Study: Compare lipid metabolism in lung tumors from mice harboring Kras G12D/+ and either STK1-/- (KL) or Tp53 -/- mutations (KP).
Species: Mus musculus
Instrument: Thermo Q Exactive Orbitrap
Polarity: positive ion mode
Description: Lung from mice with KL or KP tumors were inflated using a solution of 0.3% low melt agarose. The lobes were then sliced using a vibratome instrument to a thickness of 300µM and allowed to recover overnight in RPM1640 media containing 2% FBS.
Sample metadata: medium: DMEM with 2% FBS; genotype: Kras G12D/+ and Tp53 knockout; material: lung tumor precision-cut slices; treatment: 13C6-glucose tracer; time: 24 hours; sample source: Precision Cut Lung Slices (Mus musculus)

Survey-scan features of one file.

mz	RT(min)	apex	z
305.247	7.38	9.6e5	-
528.308	7.39	2.7e6	1
370.331	7.39	2.0e6	1
327.229	7.39	1.8e6	1
319.284	7.39	1.6e6	1
336.310	7.39	7.8e5	1
525.365	7.40	4.5e6	1
546.355	7.40	4.4e6	1
555.387	7.40	1.5e6	-
624.413	7.40	1.3e6	-
549.365	7.40	1.2e6	1
315.174	7.41	2.7e6	1
547.347	7.41	7.8e5	1
676.415	7.42	2.9e6	1
568.338	7.42	7.9e5	-
495.309	7.42	7.4e5	-
336.326	7.43	2.9e6	1
513.318	7.43	1.1e6	1
625.416	7.43	9.4e5	1
479.285	7.44	8.2e5	1
475.297	7.45	2.0e6	1
680.449	7.45	1.2e6	1
492.324	7.45	8.0e5	1
288.252	7.45	7.2e5	1
476.274	7.45	3.0e6	1
309.349	7.45	2.7e6	1
436.282	7.45	1.2e6	-
638.439	7.46	2.9e6	1
285.242	7.46	1.4e6	1
624.423	7.46	1.3e6	1
620.392	7.46	1.2e6	1
706.465	7.46	1.0e6	1
506.360	7.46	9.3e5	1
664.418	7.46	7.7e5	1
504.344	7.46	7.3e5	1
510.318	7.46	6.3e5	1
303.253	7.47	6.9e5	1
302.305	7.48	3.1e6	1
504.308	7.48	2.5e6	1
483.318	7.48	6.6e5	1
480.308	7.49	6.8e6	1
423.346	7.49	7.6e5	1
409.331	7.50	3.3e6	1
644.389	7.50	1.0e6	-
570.355	7.51	6.4e5	1
360.362	7.52	2.2e6	1
275.258	7.52	1.5e6	1
500.372	7.52	7.1e5	1
399.310	7.53	8.2e5	1
352.321	7.57	4.9e6	1
462.297	7.57	1.3e6	1
374.303	7.57	6.7e5	1
430.331	7.58	1.2e6	1
694.465	7.58	6.6e6	1
547.347	7.58	4.1e6	1
572.371	7.58	9.4e5	1
716.447	7.59	1.8e6	1
560.311	7.59	6.5e5	1
515.387	7.60	4.5e6	1
660.421	7.61	4.3e6	1
435.346	7.61	2.6e6	1
414.357	7.61	2.3e6	1
477.393	7.61	1.1e6	1
417.336	7.62	7.4e6	1
646.407	7.62	1.2e6	1
303.231	7.62	7.3e5	1
624.387	7.62	7.1e5	1
399.325	7.63	2.9e6	1
457.328	7.63	2.8e6	1
396.347	7.63	8.4e5	1
379.238	7.64	1.0e6	1
255.232	7.65	7.4e5	1
578.381	7.66	1.6e6	-
348.289	7.67	7.6e6	1
353.245	7.69	5.2e6	1
653.448	7.69	4.6e6	1
483.318	7.69	2.6e6	1
510.355	7.69	2.0e6	-
688.499	7.69	1.7e6	1
693.454	7.69	1.4e6	-
530.324	7.69	1.2e6	1
548.370	7.69	9.6e5	1
522.319	7.69	6.9e5	-
502.290	7.70	4.9e6	1
403.305	7.70	4.7e6	1
452.373	7.70	3.9e6	1
658.405	7.70	1.7e6	1
690.431	7.70	1.7e6	-
532.337	7.70	1.1e6	1
654.433	7.70	1.1e6	1
707.456	7.71	2.4e6	1
473.340	7.71	1.6e6	1
371.326	7.71	1.2e6	-
311.258	7.71	1.0e6	-
676.416	7.72	2.0e6	1
344.261	7.72	1.9e6	1
602.370	7.72	1.7e6	1
566.381	7.72	1.6e6	1
720.421	7.72	1.1e6	1
672.421	7.72	7.5e6	1
354.260	7.72	2.0e6	1
594.376	7.72	1.8e6	1
332.278	7.72	1.3e6	-
365.277	7.72	7.7e5	1
324.289	7.72	7.4e5	-
642.364	7.72	6.4e5	1
634.405	7.73	1.7e6	1
351.250	7.74	3.8e6	1
536.334	7.74	2.0e6	1
301.211	7.74	1.5e6	1
620.380	7.74	8.5e5	1
580.397	7.75	3.0e6	1
329.268	7.76	2.6e6	1
357.240	7.76	1.4e6	1
594.353	7.76	1.3e6	1
285.221	7.76	7.4e5	1
572.371	7.77	3.6e6	1
317.247	7.77	3.6e6	1
269.247	7.77	1.2e6	1
518.405	7.77	1.1e6	1
575.381	7.77	1.1e6	1
329.245	7.77	1.0e6	1
363.310	7.77	6.7e5	-
385.292	7.78	9.6e5	1
372.289	7.79	6.3e5	1
608.392	7.80	8.5e5	-
518.300	7.80	6.3e5	1
537.368	7.82	7.2e6	1
545.361	7.82	1.3e6	1
514.380	7.82	1.3e6	-
389.268	7.82	9.0e5	1
734.496	7.82	7.5e5	1
661.426	7.82	6.7e5	-
504.342	7.83	7.6e6	1
510.355	7.83	5.9e6	1
513.365	7.83	1.5e6	1
532.337	7.83	1.2e6	1
485.370	7.83	8.8e5	1
426.357	7.84	1.6e6	1
556.397	7.86	1.5e6	1
530.324	7.86	4.7e6	1
532.365	7.86	1.8e6	1
514.355	7.86	1.6e6	1
554.347	7.86	7.8e5	1
552.306	7.86	6.8e5	1
327.232	7.87	2.5e6	1
280.263	7.87	2.5e6	1
360.352	7.87	6.3e5	1
518.405	7.90	2.2e6	1
551.381	7.90	2.1e6	1
523.360	7.90	1.8e6	1
552.366	7.90	1.1e6	1
570.353	7.90	8.9e5	1
350.326	7.90	6.5e5	1
548.371	7.91	4.8e6	1
495.321	7.91	8.5e5	1
468.308	7.92	1.1e6	1
608.428	7.93	1.1e6	1
443.323	7.93	6.7e5	1
355.283	7.94	1.3e6	1
263.237	7.94	1.3e6	1
340.284	7.94	7.8e5	-
460.280	7.95	6.3e6	1
358.294	7.95	1.3e6	1
462.295	7.95	1.2e6	1
337.273	7.95	6.6e5	1
606.413	7.95	6.3e5	1
287.237	7.95	6.3e5	1
379.284	7.96	2.1e6	1
382.294	7.96	1.1e6	1
428.373	7.96	1.0e6	-
305.247	7.96	9.5e5	1
662.439	7.96	9.2e5	1
377.266	7.97	9.0e5	1
401.266	7.98	1.1e6	1
327.227	8.00	1.9e6	1
506.324	8.00	9.1e5	1
666.471	8.01	1.1e6	1
636.424	8.02	1.6e6	1
506.361	8.03	1.8e6	1
508.377	8.05	5.1e6	1
530.358	8.05	1.3e6	1
527.381	8.09	4.4e6	1
546.353	8.09	3.4e6	1
549.364	8.09	7.4e5	1
659.287	8.13	1.7e6	1
696.354	8.14	9.1e5	1
678.471	8.18	5.9e6	1
608.393	8.19	2.3e6	1
676.417	8.19	1.4e6	1
625.418	8.19	1.1e6	1
504.307	8.19	9.7e5	1
700.453	8.19	9.0e5	1
636.460	8.20	1.7e6	1
732.479	8.21	2.2e6	1
808.571	8.21	2.0e6	1
676.455	8.23	2.9e6	1
566.382	8.23	1.8e6	1
580.361	8.28	1.6e6	1
549.362	8.32	7.2e6	1
1047.734	8.32	3.0e6	1
562.326	8.32	2.3e6	1
1050.744	8.32	1.4e6	1
583.419	8.32	1.1e6	1
1069.716	8.32	7.8e5	1
830.554	8.33	7.6e5	-
806.554	8.33	6.6e5	-
828.538	8.35	1.5e6	1
686.439	8.35	6.7e5	1
692.486	8.39	9.4e5	-
963.641	8.41	4.5e6	1
504.306	8.41	3.8e6	1
703.538	8.41	2.9e6	1
846.549	8.41	9.5e5	1
680.450	8.41	2.6e6	1
985.624	8.41	1.3e6	1
700.455	8.41	1.2e6	1
966.651	8.41	9.2e5	1
523.325	8.43	1.8e6	1
664.455	8.44	1.6e6	1
686.554	8.46	1.1e6	1
550.387	8.50	2.6e6	1
553.397	8.50	8.2e5	1
666.471	8.51	1.7e6	1
690.471	8.51	1.2e6	1
563.551	8.51	1.1e6	1
543.419	8.57	1.9e6	1
508.340	8.59	6.4e5	1
678.471	8.60	6.7e6	1
681.481	8.60	9.3e5	1
672.505	8.63	6.5e5	-
732.479	8.73	1.2e6	1
636.424	8.73	6.3e5	1
700.453	8.74	1.0e6	1
852.705	8.74	6.4e5	1
825.695	8.75	8.3e5	1
688.455	8.75	6.7e5	1
852.537	8.75	9.2e5	1
830.554	8.77	2.9e6	1
530.358	8.77	1.1e6	1
565.400	8.78	3.2e6	1
508.376	8.80	4.9e6	1
551.392	8.80	8.7e5	1
788.544	8.80	6.8e5	1
538.387	8.81	1.6e6	-
628.195	8.81	7.1e5	1
508.412	8.81	6.5e5	1
576.402	8.82	6.7e5	1
510.392	8.82	4.1e6	1
532.374	8.82	7.0e5	1
523.353	8.88	7.7e5	1
501.371	8.89	1.9e6	1
828.539	8.91	1.5e6	1
594.413	8.96	1.5e6	1
793.627	8.97	4.0e6	1
539.392	9.12	1.2e6	1
655.584	9.16	5.2e6	1
755.560	9.20	1.5e6	1
760.515	9.20	1.1e6	1
738.533	9.21	7.9e5	1
793.627	9.23	6.3e6	1
621.460	9.25	6.4e5	1
656.405	9.26	1.1e6	1
552.402	9.28	1.8e6	1
793.569	9.30	1.2e6	1
792.565	9.30	1.0e6	-
812.542	9.31	1.4e6	1
620.428	9.31	1.0e6	1
657.235	9.40	1.6e6	1
905.477	9.40	8.0e5	2
761.496	9.40	6.3e5	1
578.418	9.41	8.7e5	1
619.613	9.45	1.3e6	1
788.543	9.51	5.7e6	1
810.526	9.52	6.8e5	1
508.436	9.54	2.5e6	1
702.213	9.55	7.6e5	1
826.507	9.55	6.8e5	1
925.520	9.63	9.0e5	1
604.433	9.69	1.1e6	1
1073.923	9.69	6.5e5	1
622.444	9.71	6.6e6	1
826.507	9.71	9.4e5	1
644.425	9.71	6.7e5	1
860.512	9.75	1.1e6	1
803.543	9.83	2.3e6	1
606.476	9.85	2.5e6	1
621.496	9.89	6.7e5	1
770.531	9.89	6.5e5	1
788.543	9.91	2.3e6	-
814.559	9.95	1.3e6	1
746.532	9.97	4.3e6	1
927.534	10.01	8.3e5	1
576.465	10.01	6.4e5	1
818.590	10.04	1.5e6	1
786.512	10.04	1.3e6	1
791.467	10.04	8.8e5	1
621.375	10.04	6.5e5	1
512.197	10.05	2.7e6	1
832.958	10.05	2.4e6	2
826.506	10.05	8.0e5	1
1686.891	10.05	7.7e5	1
1664.910	10.05	6.3e5	1
860.313	10.05	1.9e6	1
767.926	10.05	8.1e5	2
749.543	10.06	3.1e6	1
1153.719	10.06	1.6e6	1
721.510	10.09	6.7e5	1
510.451	10.10	4.4e6	1
711.646	10.10	6.7e5	-
661.406	10.10	6.3e5	1
774.564	10.11	3.3e6	-
759.929	10.11	2.7e6	2
677.485	10.11	1.7e6	1
1518.852	10.11	1.5e6	1
777.573	10.11	9.6e5	1
657.234	10.12	6.2e6	1
862.624	10.12	3.8e6	1
1540.833	10.12	1.6e6	1
1065.703	10.12	1.2e6	1
580.433	10.13	2.2e6	1
852.703	10.13	1.1e6	1
902.719	10.13	7.6e5	-
790.559	10.13	7.3e5	1
825.693	10.14	9.5e5	-
849.693	10.15	8.6e5	-
521.456	10.16	1.1e6	1
899.709	10.16	6.6e5	-
524.466	10.16	6.3e5	1
694.501	10.17	4.7e6	1
697.511	10.17	3.8e6	1
621.376	10.17	6.8e5	1
776.231	10.18	7.6e5	1
749.543	10.21	5.3e6	1
812.527	10.21	2.6e6	1
775.564	10.21	1.4e6	-
817.483	10.21	1.2e6	1
566.441	10.21	6.6e5	1
673.589	10.21	6.6e5	-
606.449	10.22	3.6e6	1
661.407	10.22	9.3e5	1
752.506	10.23	4.9e6	1
816.575	10.24	1.3e6	1
1169.715	10.24	9.0e5	1
609.459	10.24	8.9e5	1
822.548	10.25	2.0e6	1
814.558	10.25	1.5e6	1
854.537	10.25	1.3e6	1
651.495	10.26	2.1e6	1
718.501	10.26	1.3e6	1
1153.719	10.26	8.8e5	1
721.510	10.26	8.4e5	1
646.540	10.26	3.0e6	1
820.547	10.26	1.4e6	1
564.402	10.26	7.4e5	1
1156.738	10.27	8.4e5	1
799.567	10.28	7.7e5	-
621.375	10.29	6.9e5	1
841.642	10.32	8.0e5	1
547.471	10.33	3.3e6	1
550.481	10.33	1.2e6	1
719.485	10.33	7.8e5	1
796.548	10.34	2.9e6	1
736.511	10.34	1.2e6	1
799.557	10.34	8.8e5	1
884.543	10.35	5.4e6	1
867.516	10.35	2.4e6	1
889.498	10.35	2.0e6	1
849.505	10.36	4.9e6	1
536.467	10.36	3.0e6	1
831.495	10.36	1.6e6	1
800.531	10.36	8.9e5	-
775.557	10.37	2.2e6	1
988.941	10.37	8.5e5	-
653.485	10.38	7.2e6	1
860.543	10.38	1.7e6	1
843.518	10.38	8.7e5	1
649.407	10.38	8.5e5	-
850.542	10.38	8.3e5	-
758.599	10.38	7.2e5	1
659.505	10.38	6.9e5	1
650.475	10.39	5.9e6	1
825.506	10.39	2.0e6	1
585.240	10.39	1.2e6	1
590.480	10.39	1.1e6	-
853.553	10.39	6.6e5	1
750.564	10.39	6.4e5	1
836.543	10.39	3.0e6	1
854.538	10.39	1.6e6	-
865.498	10.39	6.8e5	1
801.506	10.40	4.0e6	1
819.517	10.40	1.9e6	1
833.517	10.40	7.0e5	1
841.498	10.41	1.6e6	1
783.495	10.41	1.6e6	1
949.805	10.41	7.9e5	-
547.519	10.42	2.0e6	1
992.738	10.44	9.5e5	1
771.516	10.44	6.5e5	-
735.495	10.44	6.4e5	-
